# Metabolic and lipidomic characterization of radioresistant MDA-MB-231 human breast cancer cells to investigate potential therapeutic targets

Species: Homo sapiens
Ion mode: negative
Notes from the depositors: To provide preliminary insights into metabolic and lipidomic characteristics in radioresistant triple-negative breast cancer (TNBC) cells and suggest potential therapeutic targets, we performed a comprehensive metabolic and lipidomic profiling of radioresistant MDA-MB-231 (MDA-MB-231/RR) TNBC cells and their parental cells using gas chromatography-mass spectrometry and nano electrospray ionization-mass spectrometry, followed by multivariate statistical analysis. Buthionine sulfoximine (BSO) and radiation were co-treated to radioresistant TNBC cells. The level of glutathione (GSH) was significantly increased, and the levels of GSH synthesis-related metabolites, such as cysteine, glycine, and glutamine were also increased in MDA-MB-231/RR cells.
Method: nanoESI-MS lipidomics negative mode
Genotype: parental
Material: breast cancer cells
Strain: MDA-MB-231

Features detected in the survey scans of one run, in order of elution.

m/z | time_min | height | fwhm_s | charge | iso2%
1066.3 | 0.83 | 2.6e3 | 8 | - | -
624.0 | 0.83 | 2.5e3 | 7 | - | -
1070.6 | 0.83 | 2.1e3 | 8 | - | -
758.2 | 0.83 | 4.2e3 | 20 | - | -
592.8 | 0.83 | 3.0e3 | 7 | - | -
1062.6 | 0.83 | 2.6e3 | 9 | - | -
844.5 | 0.83 | 2.6e3 | 7 | - | -
1038.3 | 0.83 | 2.4e3 | 15 | - | -
835.6 | 0.84 | 4.6e3 | 3 | - | -
560.7 | 0.84 | 4.5e3 | 1 | - | -
595.1 | 0.84 | 5.5e3 | 13 | - | -
596.7 | 0.84 | 3.8e3 | 5 | - | -
549.2 | 0.84 | 2.6e3 | 3 | - | -
718.9 | 0.84 | 2.6e3 | 2 | - | -
1015.5 | 0.84 | 2.3e3 | 3 | - | -
638.4 | 0.84 | 2.1e3 | 5 | - | -
595.7 | 0.84 | 3.7e3 | 3 | - | -
580.5 | 0.84 | 3.6e3 | 6 | - | -
618.0 | 0.84 | 3.0e3 | 7 | - | -
805.5 | 0.84 | 3.0e3 | 10 | - | -
589.3 | 0.84 | 2.6e3 | 1 | - | -
783.5 | 0.84 | 2.6e3 | 3 | - | -
716.6 | 0.84 | 2.5e3 | 8 | - | -
777.5 | 0.84 | 2.3e3 | 4 | - | -
816.4 | 0.84 | 2.2e3 | 8 | - | -
774.4 | 0.84 | 2.2e3 | 1 | - | -
634.7 | 0.84 | 2.1e3 | 6 | - | -
576.2 | 0.84 | 4.5e3 | 3 | - | -
566.8 | 0.84 | 3.3e3 | 4 | - | -
508.6 | 0.84 | 3.1e3 | 3 | - | -
1066.8 | 0.84 | 2.8e3 | 8 | - | -
599.7 | 0.84 | 2.7e3 | 2 | - | -
812.2 | 0.84 | 2.7e3 | 5 | - | -
832.6 | 0.84 | 2.1e3 | 3 | - | -
578.2 | 0.85 | 5.4e3 | 6 | - | -
808.6 | 0.85 | 4.2e3 | 1 | - | -
552.2 | 0.85 | 3.9e3 | 10 | 1 | -
580.1 | 0.85 | 3.8e3 | 3 | - | -
510.5 | 0.85 | 3.4e3 | 9 | - | -
581.9 | 0.85 | 3.3e3 | 2 | - | -
